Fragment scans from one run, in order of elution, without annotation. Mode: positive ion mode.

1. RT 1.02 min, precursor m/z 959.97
(61.08) 59
(526.25) 64
(783.60) 75
(797.63) 34
(817.25) 51
(825.23) 48
(831.62) 49
(832.22) 66
(836.67) 48
(881.15) 56
(943.46) 75
(958.10) 60
(959.97) 1000
(960.09) 85
(960.30) 49

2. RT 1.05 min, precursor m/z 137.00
(83.30) 75
(89.99) 86
(90.48) 368
(97.99) 1000
(98.49) 183
(99.49) 315
(99.99) 108
(107.00) 705
(107.50) 134
(108.00) 93
(108.49) 120
(108.99) 79
(109.01) 142
(110.00) 75
(116.00) 246
(118.51) 121
(125.01) 79
(127.51) 148

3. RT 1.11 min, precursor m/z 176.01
(90.48) 207
(97.99) 814
(98.50) 93
(99.00) 145
(99.49) 235
(100.08) 103
(101.00) 341
(107.00) 854
(108.00) 122
(108.49) 97
(116.00) 495
(117.50) 89
(118.51) 81
(129.49) 203
(137.00) 904
(137.50) 152
(146.01) 1000
(147.00) 215

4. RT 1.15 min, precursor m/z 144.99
(90.48) 244
(97.99) 841
(98.47) 129
(98.50) 98
(99.49) 218
(100.00) 89
(105.98) 532
(107.00) 476
(114.98) 1000
(116.00) 172
(116.91) 123
(127.52) 110
(129.49) 308
(130.02) 94
(134.92) 254
(137.00) 147
(137.48) 95
(138.47) 126

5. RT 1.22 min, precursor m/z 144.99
(90.48) 188
(97.99) 597
(98.47) 151
(98.50) 124
(98.95) 113
(105.98) 879
(107.00) 548
(108.00) 132
(108.49) 219
(114.99) 1000
(115.98) 133
(116.00) 385
(122.99) 136
(123.99) 149
(126.49) 126
(134.92) 209
(137.00) 203
(144.99) 136

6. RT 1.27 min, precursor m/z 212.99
(97.99) 245
(98.49) 67
(107.00) 388
(107.50) 90
(116.01) 134
(120.00) 70
(135.05) 134
(137.00) 1000
(137.05) 68
(137.50) 180
(138.00) 103
(146.01) 763
(147.00) 70
(153.05) 78
(158.02) 74
(172.01) 78
(176.01) 323
(176.51) 69

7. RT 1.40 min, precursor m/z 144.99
(90.48) 288
(97.99) 632
(98.47) 106
(98.99) 150
(105.98) 406
(106.97) 144
(107.00) 509
(108.00) 137
(108.49) 101
(114.01) 161
(114.99) 1000
(115.98) 198
(116.00) 419
(116.91) 120
(123.99) 439
(126.49) 152
(137.00) 259
(137.47) 144

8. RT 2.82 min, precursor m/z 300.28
(52.97) 72
(162.97) 179
(209.16) 72
(220.10) 72
(220.93) 100
(224.01) 69
(239.23) 94
(244.44) 75
(245.11) 64
(257.25) 157
(258.25) 93
(267.19) 68
(271.20) 71
(280.25) 80
(281.25) 65
(284.18) 70
(300.28) 1000
(300.51) 67

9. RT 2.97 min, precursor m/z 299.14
(143.09) 97
(159.12) 99
(162.97) 216
(165.10) 96
(179.97) 175
(200.96) 131
(209.59) 103
(221.10) 104
(223.09) 152
(223.14) 115
(231.06) 99
(241.99) 106
(256.92) 96
(261.64) 99
(297.16) 122
(299.14) 1000
(299.19) 126
(299.32) 101

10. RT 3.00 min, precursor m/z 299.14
(134.98) 75
(162.97) 91
(169.12) 66
(188.08) 57
(218.97) 93
(219.10) 96
(220.93) 83
(233.05) 65
(240.99) 126
(257.25) 104
(257.98) 87
(258.02) 59
(278.10) 74
(279.23) 69
(280.23) 57
(283.17) 107
(297.17) 161
(299.14) 1000

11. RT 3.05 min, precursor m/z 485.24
(173.10) 228
(185.09) 199
(203.11) 301
(250.94) 203
(308.97) 248
(317.12) 203
(351.18) 244
(355.15) 215
(360.81) 224
(399.14) 240
(413.26) 345
(430.30) 459
(434.83) 240
(447.67) 207
(466.31) 423
(470.29) 386
(485.23) 1000
(485.42) 215

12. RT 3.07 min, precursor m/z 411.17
(163.11) 100
(166.58) 98
(172.04) 100
(202.10) 104
(219.10) 140
(264.10) 178
(296.08) 93
(305.18) 97
(308.63) 93
(342.17) 111
(345.20) 97
(373.14) 104
(408.18) 93
(409.17) 137
(409.23) 195
(409.35) 100
(411.17) 1000
(411.24) 128

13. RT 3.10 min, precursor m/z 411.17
(85.49) 37
(196.64) 38
(244.61) 45
(259.69) 45
(264.10) 312
(270.62) 43
(280.16) 41
(285.17) 39
(313.15) 38
(315.17) 43
(316.10) 45
(331.18) 39
(335.99) 41
(355.19) 43
(367.35) 38
(409.18) 68
(411.17) 1000
(411.23) 102

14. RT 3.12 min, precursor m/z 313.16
(95.09) 28
(136.07) 27
(157.05) 31
(158.96) 40
(171.01) 30
(232.96) 35
(235.64) 30
(237.08) 41
(237.15) 264
(244.09) 31
(255.15) 57
(293.61) 28
(294.24) 34
(295.25) 31
(311.16) 52
(311.25) 63
(313.15) 1000
(313.21) 43

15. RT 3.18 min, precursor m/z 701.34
(179.04) 59
(264.10) 96
(270.17) 57
(294.94) 65
(313.15) 1000
(314.16) 219
(315.12) 55
(366.16) 54
(398.18) 55
(411.17) 205
(412.16) 71
(424.17) 60
(516.20) 63
(525.71) 61
(602.84) 60
(616.45) 65
(631.09) 67
(668.05) 55

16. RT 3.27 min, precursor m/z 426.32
(47.97) 65
(49.27) 74
(118.91) 54
(130.09) 172
(133.96) 63
(174.10) 57
(183.13) 63
(206.16) 59
(291.09) 56
(311.67) 63
(342.63) 57
(344.18) 54
(379.13) 53
(387.02) 53
(387.09) 73
(407.20) 57
(411.18) 65
(426.32) 1000

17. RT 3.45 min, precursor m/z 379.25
(149.13) 33
(151.12) 43
(174.07) 36
(177.16) 34
(193.17) 31
(220.95) 30
(225.62) 36
(269.06) 30
(275.60) 31
(297.11) 31
(303.23) 32
(311.40) 34
(315.15) 31
(322.17) 31
(333.23) 35
(377.23) 180
(379.18) 40
(379.25) 1000

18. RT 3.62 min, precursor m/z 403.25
(109.11) 64
(137.10) 56
(142.10) 58
(182.07) 57
(249.32) 59
(264.95) 59
(276.13) 64
(288.91) 59
(297.30) 59
(323.00) 57
(341.21) 623
(342.21) 211
(343.21) 62
(364.85) 67
(373.02) 59
(401.23) 219
(403.03) 56
(403.25) 1000

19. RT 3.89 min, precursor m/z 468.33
(130.09) 170
(130.10) 115
(147.12) 92
(158.04) 96
(163.11) 94
(173.13) 100
(200.18) 102
(249.91) 105
(251.16) 100
(290.06) 100
(314.16) 98
(334.16) 105
(337.19) 102
(353.24) 100
(376.07) 102
(432.21) 137
(433.31) 107
(468.33) 1000

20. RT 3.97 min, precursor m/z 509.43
(59.81) 59
(129.08) 78
(132.72) 64
(244.80) 61
(262.92) 80
(263.14) 77
(265.13) 83
(266.21) 1000
(266.63) 61
(267.14) 59
(267.21) 171
(268.20) 70
(282.90) 106
(288.92) 74
(308.08) 67
(353.95) 72
(400.12) 69
(452.11) 70

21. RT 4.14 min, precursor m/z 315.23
(156.94) 75
(162.97) 102
(185.11) 72
(204.11) 83
(207.05) 80
(228.98) 74
(237.16) 78
(237.92) 74
(240.98) 105
(249.19) 75
(256.95) 81
(267.65) 77
(280.13) 74
(295.14) 72
(307.68) 80
(313.21) 253
(313.26) 78
(315.22) 1000

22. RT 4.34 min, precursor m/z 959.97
(132.99) 101
(217.05) 72
(567.18) 73
(608.77) 72
(662.28) 68
(755.02) 72
(778.98) 75
(819.69) 85
(822.76) 83
(847.97) 98
(868.15) 85
(871.41) 80
(906.84) 75
(908.85) 75
(909.78) 80
(910.80) 73
(917.77) 72
(959.97) 1000

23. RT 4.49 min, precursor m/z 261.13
(129.47) 96
(135.10) 60
(151.91) 70
(161.82) 57
(162.01) 53
(162.98) 53
(170.58) 63
(171.06) 55
(179.96) 161
(181.08) 57
(192.85) 59
(210.52) 57
(212.91) 57
(220.98) 67
(251.22) 64
(252.63) 75
(259.08) 59
(261.13) 1000

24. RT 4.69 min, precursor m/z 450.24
(129.05) 97
(137.56) 93
(177.06) 97
(218.94) 97
(292.93) 91
(296.90) 113
(323.88) 113
(324.94) 91
(331.23) 99
(350.10) 103
(370.88) 93
(391.15) 115
(429.25) 99
(431.33) 97
(447.18) 127
(447.25) 127
(448.70) 99
(450.23) 1000

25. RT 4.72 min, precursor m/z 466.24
(197.03) 43
(234.14) 102
(250.18) 42
(264.87) 46
(282.91) 42
(340.87) 48
(350.94) 42
(366.84) 40
(369.94) 42
(371.20) 38
(371.92) 38
(373.34) 41
(389.89) 46
(401.01) 40
(425.27) 71
(426.35) 42
(433.25) 38
(466.23) 1000

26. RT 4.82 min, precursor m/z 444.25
(156.14) 92
(163.15) 82
(181.10) 82
(204.93) 87
(210.22) 82
(215.14) 84
(235.08) 87
(271.11) 184
(273.12) 141
(273.96) 90
(426.10) 87
(426.24) 1000
(427.24) 526
(428.24) 446
(429.24) 97
(441.29) 197
(442.30) 125
(444.25) 208

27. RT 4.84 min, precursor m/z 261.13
(129.99) 85
(141.00) 88
(175.15) 77
(176.01) 77
(179.96) 98
(181.01) 85
(184.91) 85
(201.10) 100
(208.18) 77
(220.07) 85
(220.10) 77
(222.05) 87
(224.11) 79
(226.94) 85
(241.61) 79
(243.22) 87
(259.13) 145
(261.13) 1000

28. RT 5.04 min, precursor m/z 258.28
(147.12) 80
(162.98) 97
(174.01) 101
(178.17) 80
(178.95) 148
(179.96) 170
(184.98) 89
(187.14) 92
(189.16) 77
(204.14) 80
(219.10) 85
(219.94) 114
(220.10) 83
(221.46) 85
(240.27) 102
(256.26) 102
(258.09) 80
(258.28) 1000

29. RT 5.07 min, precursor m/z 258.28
(121.10) 53
(145.05) 60
(147.11) 58
(149.13) 64
(156.04) 67
(162.95) 57
(163.15) 65
(177.01) 65
(179.97) 111
(180.11) 55
(187.17) 60
(196.10) 53
(219.10) 61
(227.11) 69
(239.11) 54
(256.27) 136
(256.30) 94
(258.28) 1000

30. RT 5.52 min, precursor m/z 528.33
(131.08) 73
(149.00) 88
(209.08) 73
(264.88) 75
(302.22) 70
(303.22) 160
(313.19) 69
(362.23) 97
(364.88) 98
(383.88) 91
(390.22) 72
(391.23) 93
(403.87) 73
(420.87) 65
(438.32) 91
(443.18) 70
(526.26) 65
(528.33) 1000

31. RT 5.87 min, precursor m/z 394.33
(149.02) 57
(149.42) 68
(149.97) 54
(178.09) 84
(195.10) 70
(245.12) 54
(256.91) 57
(289.07) 68
(302.54) 63
(307.17) 59
(310.87) 58
(326.93) 54
(331.92) 58
(345.02) 74
(347.08) 54
(349.27) 53
(379.28) 60
(394.33) 1000

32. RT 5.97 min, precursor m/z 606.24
(168.14) 28
(224.20) 18
(226.95) 27
(228.15) 19
(246.18) 27
(302.21) 113
(330.21) 65
(331.21) 27
(359.26) 18
(362.23) 117
(363.23) 39
(383.00) 21
(390.22) 65
(391.23) 27
(548.21) 27
(597.75) 21
(603.31) 18
(606.24) 1000

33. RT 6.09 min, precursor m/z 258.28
(88.64) 51
(94.98) 49
(112.96) 42
(118.36) 44
(135.04) 53
(141.98) 45
(163.68) 42
(179.96) 70
(201.76) 60
(205.01) 52
(211.21) 42
(215.45) 42
(216.94) 56
(219.10) 74
(219.59) 42
(256.30) 298
(257.99) 43
(258.28) 1000

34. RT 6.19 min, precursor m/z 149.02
(53.43) 105
(79.22) 82
(80.08) 78
(110.00) 84
(116.41) 115
(116.57) 88
(121.03) 255
(122.04) 78
(129.53) 88
(133.96) 66
(149.02) 1000
(149.07) 72

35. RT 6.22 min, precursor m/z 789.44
(127.16) 106
(186.04) 112
(226.95) 203
(265.17) 99
(301.14) 192
(302.15) 119
(351.27) 127
(511.18) 97
(517.18) 103
(565.29) 134
(642.54) 112
(654.74) 121
(662.34) 170
(676.35) 162
(709.68) 101
(787.46) 175
(789.44) 1000
(789.52) 142

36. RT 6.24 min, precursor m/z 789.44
(205.13) 63
(226.96) 90
(299.19) 68
(301.14) 110
(311.09) 70
(330.20) 67
(334.28) 71
(341.14) 62
(343.13) 64
(514.08) 68
(653.89) 67
(657.76) 62
(662.34) 121
(663.35) 118
(718.77) 70
(738.46) 65
(787.46) 80
(789.44) 1000

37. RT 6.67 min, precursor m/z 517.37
(66.51) 80
(133.08) 64
(159.14) 80
(175.05) 60
(188.10) 68
(214.22) 67
(320.22) 63
(333.03) 58
(385.18) 70
(422.92) 66
(430.92) 67
(464.29) 71
(469.16) 63
(482.31) 63
(489.47) 63
(497.38) 84
(515.32) 77
(517.37) 1000

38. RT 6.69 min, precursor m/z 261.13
(98.97) 61
(153.56) 65
(168.99) 58
(176.64) 76
(178.95) 62
(179.03) 54
(181.96) 66
(185.94) 62
(197.00) 69
(218.08) 70
(233.59) 76
(245.20) 55
(258.28) 65
(259.07) 86
(259.11) 73
(259.28) 149
(261.13) 1000
(261.19) 68

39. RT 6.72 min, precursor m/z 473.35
(48.69) 51
(151.96) 62
(237.76) 47
(282.90) 89
(305.29) 56
(315.07) 56
(359.22) 49
(363.19) 49
(419.06) 52
(435.13) 106
(436.97) 51
(444.64) 51
(451.30) 48
(453.40) 48
(470.28) 55
(470.76) 61
(471.31) 105
(473.35) 1000

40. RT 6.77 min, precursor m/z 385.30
(219.10) 70
(232.91) 71
(254.63) 74
(259.12) 68
(264.93) 68
(274.90) 90
(304.27) 74
(315.24) 67
(317.58) 70
(323.88) 62
(339.20) 64
(367.36) 65
(377.13) 81
(383.17) 96
(385.17) 134
(385.23) 131
(385.29) 1000
(385.37) 67

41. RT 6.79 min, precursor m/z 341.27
(62.38) 87
(106.08) 119
(170.16) 87
(223.07) 82
(238.44) 84
(263.12) 85
(272.53) 107
(289.38) 80
(297.31) 84
(299.09) 85
(301.14) 94
(304.33) 82
(321.26) 78
(337.45) 89
(339.19) 85
(341.18) 126
(341.27) 1000
(341.33) 117

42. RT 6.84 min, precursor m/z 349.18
(105.07) 71
(197.02) 74
(209.94) 65
(230.90) 65
(235.13) 70
(273.11) 80
(273.16) 74
(285.18) 68
(304.26) 70
(307.28) 70
(308.95) 71
(309.19) 83
(311.90) 73
(315.26) 85
(320.68) 77
(347.14) 64
(347.18) 85
(349.18) 1000

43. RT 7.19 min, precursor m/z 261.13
(113.63) 72
(114.50) 78
(121.10) 72
(123.11) 69
(159.11) 89
(160.08) 72
(177.98) 63
(221.16) 89
(225.14) 78
(225.91) 67
(226.65) 65
(227.23) 63
(240.43) 63
(245.14) 76
(250.52) 82
(258.28) 148
(259.28) 129
(261.13) 1000

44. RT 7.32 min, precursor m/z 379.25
(176.07) 60
(176.89) 71
(226.95) 74
(265.10) 64
(296.98) 68
(299.93) 61
(301.14) 64
(303.94) 68
(319.22) 112
(331.96) 63
(333.22) 64
(355.20) 63
(358.21) 71
(359.73) 68
(366.50) 70
(376.32) 98
(379.12) 113
(379.24) 1000

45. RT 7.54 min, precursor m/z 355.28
(100.08) 69
(165.13) 77
(166.17) 69
(220.93) 162
(247.13) 69
(251.20) 88
(252.21) 77
(303.18) 141
(313.29) 82
(315.68) 74
(317.77) 69
(321.08) 73
(331.19) 85
(335.29) 122
(336.30) 103
(352.32) 73
(355.13) 69
(355.28) 1000

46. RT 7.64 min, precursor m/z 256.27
(102.09) 39
(109.10) 54
(116.11) 46
(119.93) 56
(122.05) 47
(144.08) 37
(158.46) 41
(172.95) 41
(177.17) 39
(184.72) 41
(189.16) 41
(206.04) 50
(207.18) 42
(214.92) 48
(218.00) 38
(238.25) 43
(240.14) 47
(256.26) 1000

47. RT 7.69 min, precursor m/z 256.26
(102.09) 17
(119.05) 22
(121.10) 21
(133.07) 17
(158.93) 20
(159.65) 20
(164.15) 18
(174.36) 17
(179.11) 23
(179.96) 18
(191.63) 17
(197.02) 30
(213.00) 20
(214.92) 19
(216.13) 18
(238.09) 24
(239.15) 17
(256.26) 1000

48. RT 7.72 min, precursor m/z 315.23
(159.11) 98
(170.02) 116
(188.90) 92
(219.13) 112
(230.90) 88
(250.86) 88
(256.26) 88
(265.89) 108
(268.12) 90
(271.92) 100
(273.96) 100
(282.83) 106
(293.14) 94
(312.36) 104
(313.21) 155
(315.11) 143
(315.16) 145
(315.23) 1000

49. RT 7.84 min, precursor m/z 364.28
(90.18) 80
(158.96) 199
(167.07) 60
(179.06) 72
(226.95) 177
(232.08) 71
(234.16) 72
(235.13) 75
(248.94) 59
(250.16) 63
(251.13) 65
(275.23) 59
(286.31) 115
(321.84) 69
(327.06) 75
(327.19) 65
(362.19) 72
(364.28) 1000

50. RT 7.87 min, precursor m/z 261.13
(111.12) 63
(133.57) 58
(141.99) 54
(145.34) 63
(162.98) 56
(178.51) 62
(190.99) 65
(207.07) 58
(214.54) 79
(218.15) 67
(218.91) 57
(223.64) 65
(239.99) 65
(258.28) 68
(259.07) 91
(259.11) 141
(259.28) 91
(261.13) 1000

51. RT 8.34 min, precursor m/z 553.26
(167.01) 105
(220.95) 95
(282.89) 77
(307.90) 84
(352.89) 88
(420.19) 83
(442.29) 83
(459.31) 86
(463.39) 95
(484.97) 84
(513.16) 86
(519.34) 90
(537.38) 81
(537.50) 79
(551.25) 130
(551.36) 239
(553.26) 1000
(553.31) 132

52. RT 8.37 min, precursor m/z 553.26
(158.97) 48
(186.15) 43
(226.96) 81
(245.09) 43
(261.95) 52
(287.76) 50
(318.80) 44
(332.94) 44
(370.96) 46
(371.84) 55
(417.24) 43
(459.80) 55
(519.99) 48
(551.35) 146
(551.44) 46
(553.26) 1000
(553.37) 55
(553.47) 62

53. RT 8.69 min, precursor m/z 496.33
(112.58) 101
(196.72) 86
(220.94) 91
(226.95) 311
(232.14) 90
(243.15) 86
(288.92) 158
(362.03) 105
(373.20) 97
(373.40) 124
(406.26) 105
(430.90) 112
(485.85) 93
(493.85) 112
(494.56) 813
(496.33) 1000
(496.57) 143
(496.61) 99

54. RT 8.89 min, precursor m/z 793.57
(83.94) 87
(158.97) 61
(209.18) 66
(226.96) 60
(301.20) 72
(356.83) 60
(430.91) 133
(431.78) 72
(508.97) 58
(590.75) 82
(618.34) 60
(638.85) 70
(644.70) 61
(701.77) 63
(735.18) 67
(752.26) 61
(768.39) 70
(793.56) 1000

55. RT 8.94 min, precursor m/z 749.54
(175.96) 62
(320.88) 73
(356.91) 69
(360.92) 64
(507.37) 68
(593.68) 61
(609.24) 68
(642.24) 61
(696.33) 62
(709.38) 92
(710.37) 85
(711.37) 128
(711.42) 64
(745.60) 62
(746.43) 99
(746.57) 69
(746.62) 66
(749.54) 1000

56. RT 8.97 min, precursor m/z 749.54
(249.19) 61
(288.92) 61
(396.22) 61
(554.24) 58
(612.06) 62
(613.34) 63
(643.85) 58
(653.28) 60
(683.71) 76
(686.46) 67
(695.33) 60
(705.73) 67
(709.38) 290
(710.39) 332
(711.38) 179
(746.42) 58
(749.54) 1000
(749.74) 66

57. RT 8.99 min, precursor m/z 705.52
(48.62) 46
(158.96) 53
(226.95) 122
(288.93) 49
(292.30) 48
(294.94) 72
(308.74) 57
(345.09) 66
(351.23) 49
(430.91) 164
(431.92) 59
(438.81) 47
(498.92) 59
(566.89) 70
(619.45) 48
(636.11) 50
(653.36) 49
(705.51) 1000

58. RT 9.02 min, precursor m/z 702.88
(158.97) 321
(177.11) 321
(216.92) 292
(226.95) 1000
(243.08) 387
(292.92) 350
(292.96) 314
(329.17) 299
(364.84) 394
(366.10) 299
(430.91) 927
(474.40) 299
(497.84) 336
(498.91) 423
(569.09) 372
(570.88) 380
(620.84) 277
(700.56) 453

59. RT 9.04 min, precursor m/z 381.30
(109.10) 87
(128.96) 70
(145.94) 74
(146.12) 90
(175.03) 111
(197.12) 76
(226.95) 135
(243.93) 87
(307.29) 79
(309.28) 90
(318.09) 79
(318.90) 72
(335.82) 79
(351.16) 92
(364.29) 96
(379.15) 72
(379.18) 94
(381.30) 1000

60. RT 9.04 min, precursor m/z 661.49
(243.03) 57
(256.87) 103
(301.21) 59
(305.17) 122
(360.32) 62
(421.14) 59
(423.39) 62
(466.32) 74
(467.53) 51
(508.15) 67
(524.84) 92
(535.31) 57
(659.29) 56
(659.38) 49
(661.39) 67
(661.48) 1000

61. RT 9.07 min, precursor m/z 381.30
(107.96) 76
(109.10) 182
(175.94) 79
(226.95) 64
(239.24) 71
(243.94) 76
(252.12) 79
(301.15) 71
(313.20) 66
(333.24) 87
(337.34) 74
(339.30) 78
(340.06) 68
(352.95) 81
(365.34) 71
(381.02) 73
(381.23) 84
(381.30) 1000

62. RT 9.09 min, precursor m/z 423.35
(220.92) 43
(220.95) 62
(225.08) 50
(241.12) 57
(288.92) 105
(299.20) 59
(313.20) 62
(319.27) 61
(341.87) 49
(360.82) 44
(362.88) 48
(377.32) 48
(378.80) 63
(420.27) 48
(421.19) 43
(421.24) 46
(423.23) 64
(423.34) 1000

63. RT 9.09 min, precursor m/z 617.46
(190.91) 96
(226.95) 152
(284.83) 96
(288.92) 81
(306.15) 112
(337.10) 77
(439.33) 83
(451.23) 81
(485.37) 89
(487.33) 81
(489.95) 83
(576.35) 79
(614.29) 119
(614.37) 110
(614.61) 79
(614.86) 79
(615.36) 102
(617.46) 1000

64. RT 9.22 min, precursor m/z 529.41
(188.11) 37
(208.44) 45
(226.96) 73
(265.96) 29
(335.45) 33
(346.02) 31
(376.82) 36
(424.89) 32
(430.93) 32
(497.82) 34
(498.30) 29
(512.51) 31
(526.29) 47
(527.32) 61
(529.26) 35
(529.31) 112
(529.41) 1000
(529.67) 31

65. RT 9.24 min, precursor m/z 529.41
(139.23) 30
(158.97) 27
(169.98) 27
(184.88) 27
(226.95) 28
(258.14) 28
(426.75) 29
(451.79) 28
(464.89) 32
(494.79) 30
(496.51) 31
(496.84) 27
(508.45) 30
(527.33) 29
(527.40) 38
(529.19) 31
(529.31) 62
(529.41) 1000

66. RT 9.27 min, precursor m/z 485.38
(213.07) 43
(214.16) 44
(226.95) 42
(255.68) 38
(301.13) 43
(330.90) 42
(350.27) 44
(385.24) 61
(407.74) 39
(418.89) 53
(452.32) 47
(465.62) 39
(474.04) 40
(483.30) 106
(485.29) 75
(485.38) 1000
(485.48) 39
(485.67) 43

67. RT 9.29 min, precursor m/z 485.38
(74.06) 29
(135.38) 72
(173.15) 34
(196.47) 31
(232.19) 29
(265.36) 34
(313.19) 32
(346.88) 33
(356.93) 31
(385.23) 52
(388.13) 33
(402.17) 35
(427.10) 44
(465.21) 34
(482.26) 30
(485.12) 46
(485.29) 128
(485.38) 1000

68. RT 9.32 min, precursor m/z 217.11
(88.68) 65
(115.97) 48
(128.98) 50
(148.93) 45
(166.57) 59
(170.01) 53
(176.04) 73
(185.02) 48
(186.08) 52
(203.60) 65
(206.97) 46
(213.72) 48
(215.05) 50
(215.09) 41
(215.13) 160
(215.22) 44
(217.04) 52
(217.10) 1000

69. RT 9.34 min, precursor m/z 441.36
(120.98) 35
(129.09) 39
(162.12) 35
(164.15) 34
(189.09) 38
(226.96) 59
(306.90) 81
(342.19) 42
(374.86) 42
(376.44) 38
(401.90) 41
(406.23) 45
(429.25) 41
(435.81) 41
(438.24) 46
(439.22) 68
(441.26) 222
(441.36) 1000

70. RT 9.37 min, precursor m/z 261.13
(107.06) 61
(131.00) 34
(146.98) 34
(163.05) 42
(175.98) 36
(204.92) 46
(205.08) 38
(214.08) 44
(221.14) 31
(251.25) 41
(255.90) 34
(258.28) 34
(259.09) 44
(259.12) 38
(259.28) 33
(261.13) 1000
(261.20) 31
(261.24) 34

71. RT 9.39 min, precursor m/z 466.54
(80.33) 64
(165.09) 56
(189.01) 53
(193.05) 70
(206.14) 75
(226.95) 53
(233.98) 63
(240.01) 52
(265.96) 111
(331.18) 56
(403.81) 54
(446.79) 59
(463.29) 136
(463.78) 64
(464.27) 110
(466.19) 64
(466.31) 63
(466.53) 1000

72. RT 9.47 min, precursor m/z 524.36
(111.05) 97
(128.11) 83
(173.03) 75
(173.08) 87
(184.80) 77
(184.89) 75
(242.22) 85
(252.88) 97
(257.11) 85
(311.21) 93
(355.21) 77
(449.93) 93
(480.24) 89
(521.35) 73
(522.60) 1000
(524.36) 419
(524.52) 75
(524.62) 91

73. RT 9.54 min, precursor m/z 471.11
(116.05) 69
(147.08) 60
(172.11) 244
(200.95) 79
(233.09) 79
(265.96) 113
(268.02) 90
(274.89) 60
(287.03) 62
(288.92) 77
(303.10) 65
(329.85) 66
(408.17) 64
(441.18) 62
(468.54) 69
(469.29) 83
(471.10) 1000
(471.33) 223

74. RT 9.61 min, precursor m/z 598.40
(159.92) 53
(232.14) 68
(299.17) 56
(311.92) 57
(312.27) 60
(362.93) 57
(493.32) 53
(529.81) 59
(531.82) 53
(534.86) 51
(587.39) 53
(587.90) 62
(595.38) 226
(595.57) 56
(595.92) 65
(596.39) 125
(596.41) 134
(598.40) 1000

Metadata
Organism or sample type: Cyanobacteria
MS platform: maXis
Study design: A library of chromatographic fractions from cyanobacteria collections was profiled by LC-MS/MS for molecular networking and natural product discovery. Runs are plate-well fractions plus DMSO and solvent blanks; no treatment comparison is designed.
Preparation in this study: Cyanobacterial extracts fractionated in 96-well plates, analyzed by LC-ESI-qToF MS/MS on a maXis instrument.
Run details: method: LC-ESI-qToF MS/MS, maXis
Project: Cyanobacteria
MassIVE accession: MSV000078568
